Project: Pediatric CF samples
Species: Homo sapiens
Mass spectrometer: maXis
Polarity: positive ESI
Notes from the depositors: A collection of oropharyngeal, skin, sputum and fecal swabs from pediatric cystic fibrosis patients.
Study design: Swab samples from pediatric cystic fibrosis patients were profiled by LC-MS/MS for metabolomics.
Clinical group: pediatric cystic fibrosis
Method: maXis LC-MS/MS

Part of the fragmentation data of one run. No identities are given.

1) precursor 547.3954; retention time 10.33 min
95.091 7
105.076 8
107.077 7
123.042 11
133.087 11
147.118 6
151.036 5
165.091 13
195.133 5
197.192 7
209.076 6
253.220 6
261.142 14
265.132 10
277.201 6
295.226 5
337.105 8
338.116 5
369.325 5
479.398 8
545.382 10
547.394 100

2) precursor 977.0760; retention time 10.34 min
89.061 2
115.074 3
117.091 1
137.095 2
145.048 2
238.113 2
245.126 2
249.116 2
305.150 2
330.325 2
445.302 2
513.411 2
517.384 6
545.331 1
972.622 8
973.683 3
974.109 12
974.601 17
974.704 3
974.741 3
975.101 7
977.075 100

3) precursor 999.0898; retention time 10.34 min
203.169 3
216.096 5
307.172 5
367.204 3
517.385 3
553.431 4
557.419 3
573.402 3
645.453 3
685.533 3
809.585 4
916.071 3
966.563 3
994.515 5
995.022 4
995.566 6
995.608 4
995.715 5
996.114 10
996.600 10
997.122 12
999.093 100

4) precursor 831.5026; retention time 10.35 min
117.091 9
166.091 6
177.103 6
210.115 6
221.140 10
233.117 9
254.143 8
309.276 28
337.105 27
443.374 8
517.382 100
518.389 30
519.400 15
520.409 6
612.331 6
652.579 7
827.614 11
828.610 8
829.031 24
829.538 15
829.634 89
831.505 95

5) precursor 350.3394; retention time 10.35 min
112.075 5
125.098 7
138.095 4
182.153 5
187.052 4
191.141 6
290.146 4
310.166 5
350.340 100

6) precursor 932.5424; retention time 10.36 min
188.099 2
216.097 2
240.114 1
282.128 2
282.158 1
510.323 2
513.383 5
514.416 2
557.413 3
558.418 2
591.420 2
617.436 2
774.990 2
928.083 5
928.623 2
928.687 3
929.096 3
929.600 2
929.683 5
930.067 25
930.560 24
932.542 100

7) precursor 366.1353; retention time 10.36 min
80.893 54
105.069 53
112.110 71
227.080 100
243.094 81
324.326 81
366.132 66

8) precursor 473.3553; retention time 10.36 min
91.055 5
147.118 10
151.106 8
174.099 9
178.994 6
191.105 5
193.116 6
214.126 7
216.130 7
225.220 6
337.105 5
376.347 5
394.348 4
413.327 5
429.265 4
437.370 5
470.414 5
473.353 100

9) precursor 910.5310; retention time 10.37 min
145.047 4
279.119 2
282.138 2
283.170 2
414.417 2
488.824 2
513.391 4
514.387 2
557.416 5
558.416 2
597.456 2
906.070 5
906.576 3
906.625 3
907.080 6
907.582 4
907.702 3
908.050 30
908.556 22
908.665 2
908.723 3
910.530 100

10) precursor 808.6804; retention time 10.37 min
89.060 8
133.085 6
177.111 6
232.126 5
263.197 5
283.260 75
284.260 6
315.285 5
365.131 4
415.344 4
471.328 4
499.368 10
511.379 9
543.391 6
544.401 5
555.397 5
556.407 4
791.656 4
805.540 9
806.580 11
807.013 12
808.680 100

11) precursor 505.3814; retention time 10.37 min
121.103 2
125.098 1
172.111 1
181.120 2
249.141 1
322.236 2
331.256 2
372.244 1
489.781 2
491.378 1
503.405 3
505.381 100

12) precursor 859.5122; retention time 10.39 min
133.084 5
188.101 6
232.125 5
254.136 6
276.157 5
365.130 17
511.370 13
512.377 9
517.380 14
518.375 5
520.496 6
555.397 12
556.406 8
557.408 5
848.514 5
856.071 7
856.606 5
856.658 5
857.031 41
857.539 45
857.664 12
859.511 100

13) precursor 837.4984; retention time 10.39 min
117.091 4
133.085 9
166.087 4
177.108 5
232.125 6
233.170 4
291.212 3
309.274 24
310.282 3
511.372 18
555.398 17
556.402 8
827.016 3
833.545 4
834.045 5
834.634 5
834.692 38
835.021 34
835.517 30
835.614 4
835.694 28
837.498 100

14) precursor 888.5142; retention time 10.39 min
133.088 2
145.047 5
177.105 3
249.108 3
290.163 2
488.813 2
513.388 11
514.389 7
515.391 3
532.360 2
557.414 9
558.419 4
724.636 2
884.067 4
884.557 4
884.657 2
885.075 8
885.604 9
886.038 44
886.542 39
886.667 4
888.514 100

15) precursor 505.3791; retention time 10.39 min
81.064 4
105.072 3
114.061 4
125.059 3
149.115 3
153.085 2
181.156 2
183.133 2
191.109 2
223.148 3
244.187 2
245.153 3
267.159 2
277.174 3
338.101 2
383.197 3
434.374 3
449.392 2
465.324 2
502.485 3
503.360 5
505.380 100

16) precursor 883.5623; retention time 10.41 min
117.091 4
133.084 5
145.049 14
177.110 4
189.074 4
221.134 5
249.114 5
277.126 5
326.210 4
485.839 6
513.388 24
514.393 9
557.418 25
558.417 6
879.721 5
880.077 3
880.725 4
881.529 16
881.611 3
881.724 4
882.033 19
883.564 100

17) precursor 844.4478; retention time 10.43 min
133.080 3
145.042 12
149.088 3
233.087 3
238.097 4
249.098 3
260.109 4
282.118 3
293.118 5
466.284 4
510.312 3
513.359 17
514.364 6
557.386 17
558.391 7
839.991 3
840.493 8
841.005 8
841.626 4
841.971 69
842.470 48
844.449 100

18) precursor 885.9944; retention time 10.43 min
133.079 9
145.040 22
189.065 8
233.090 9
238.093 8
260.109 5
277.108 6
466.276 7
481.226 5
513.363 37
514.367 16
557.385 43
558.384 11
645.435 5
878.997 7
882.625 5
883.007 12
883.513 60
883.630 15
884.018 60
884.448 7
885.995 100

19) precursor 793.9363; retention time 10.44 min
133.080 13
145.040 10
175.084 12
177.102 7
188.090 12
210.102 13
254.126 8
309.260 34
511.348 39
512.350 28
513.357 11
555.373 28
556.380 19
557.380 8
568.777 9
782.947 12
790.631 27
790.956 37
791.454 65
791.633 23
791.958 34
793.934 100

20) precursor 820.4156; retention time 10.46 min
133.071 9
145.034 37
177.092 7
188.080 7
189.054 7
233.075 7
238.082 9
249.085 8
260.095 7
277.093 10
282.107 9
293.105 12
466.254 9
513.334 50
514.339 29
557.357 39
558.361 14
559.362 8
817.435 44
817.937 86
818.443 42
820.417 100

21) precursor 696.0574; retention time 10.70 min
89.074 8
131.089 10
133.107 42
149.119 38
166.115 11
175.123 7
177.139 36
188.132 11
210.148 11
221.171 19
232.164 8
249.150 51
283.220 15
293.184 54
294.188 8
513.474 100
514.476 39
515.485 11
557.509 62
558.507 18
559.512 9
693.022 8

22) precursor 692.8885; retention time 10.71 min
133.071 44
149.079 36
163.093 7
166.071 6
175.074 9
177.091 45
188.079 6
199.104 7
221.117 12
233.077 7
249.083 63
250.084 6
283.149 6
293.103 54
294.108 15
353.176 9
513.334 100
514.338 34
515.339 10
557.357 62
558.358 24
662.337 12

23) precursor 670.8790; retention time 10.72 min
89.050 9
131.056 7
133.071 41
149.079 39
166.071 7
175.076 13
177.092 42
188.082 8
221.113 22
247.071 7
249.084 55
250.086 10
265.134 12
293.104 80
294.108 12
309.158 8
353.178 8
513.335 100
514.337 25
515.346 7
557.360 36
558.366 12

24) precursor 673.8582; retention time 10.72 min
89.050 29
133.070 74
149.080 42
150.087 10
163.092 9
166.072 18
177.093 52
188.082 15
221.111 21
232.100 13
233.075 9
249.084 82
283.144 15
283.233 10
293.105 91
294.106 19
309.153 13
513.334 100
514.338 41
557.354 58
558.357 22
657.295 9

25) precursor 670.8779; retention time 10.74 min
89.049 14
133.071 36
149.079 35
163.094 11
177.092 39
189.057 7
199.102 9
221.109 10
232.101 18
249.083 60
265.132 8
283.143 19
293.105 81
294.110 8
513.335 100
514.335 25
515.339 12
557.357 55
558.362 12
640.330 9
640.823 10
657.295 8

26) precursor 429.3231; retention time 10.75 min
109.090 4
113.120 4
135.068 6
137.080 7
147.103 4
149.079 11
159.062 5
159.100 7
163.094 15
165.073 100
173.107 4
177.068 32
178.078 8
178.112 4
180.094 4
183.092 5
191.086 24
201.102 5
203.084 7
205.097 21
289.183 4
429.324 9

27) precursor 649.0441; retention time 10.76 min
89.074 18
99.059 18
133.107 59
149.120 48
177.141 26
221.171 19
247.135 15
249.153 91
250.155 15
265.201 19
283.233 11
293.187 72
294.190 12
337.154 34
337.328 14
513.474 100
514.479 44
557.506 37
558.496 14
599.603 11
611.414 12
613.446 11

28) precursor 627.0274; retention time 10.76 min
131.091 26
133.106 38
149.120 84
155.125 16
163.139 18
175.121 18
177.139 70
195.155 18
199.158 17
221.167 26
233.141 18
249.150 95
283.218 23
293.186 100
402.292 16
513.477 68
514.476 28
525.364 15
557.507 57
558.511 15
606.458 24
611.420 29

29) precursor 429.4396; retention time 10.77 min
95.104 7
96.110 9
135.101 20
137.118 8
149.118 30
163.138 7
165.117 100
166.122 7
173.161 7
177.118 13
177.152 9
179.134 11
187.170 10
191.136 30
201.146 8
205.153 9
219.169 22
220.181 8
247.210 7
275.246 8
277.254 7
304.294 7

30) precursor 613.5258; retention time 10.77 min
89.073 10
133.107 28
144.098 12
149.119 55
163.140 11
166.117 15
177.140 32
188.134 14
221.171 12
232.163 12
249.152 95
250.155 12
283.220 15
293.184 100
294.188 19
391.256 15
513.475 60
514.477 20
523.351 14
557.511 23
567.383 35
569.406 16
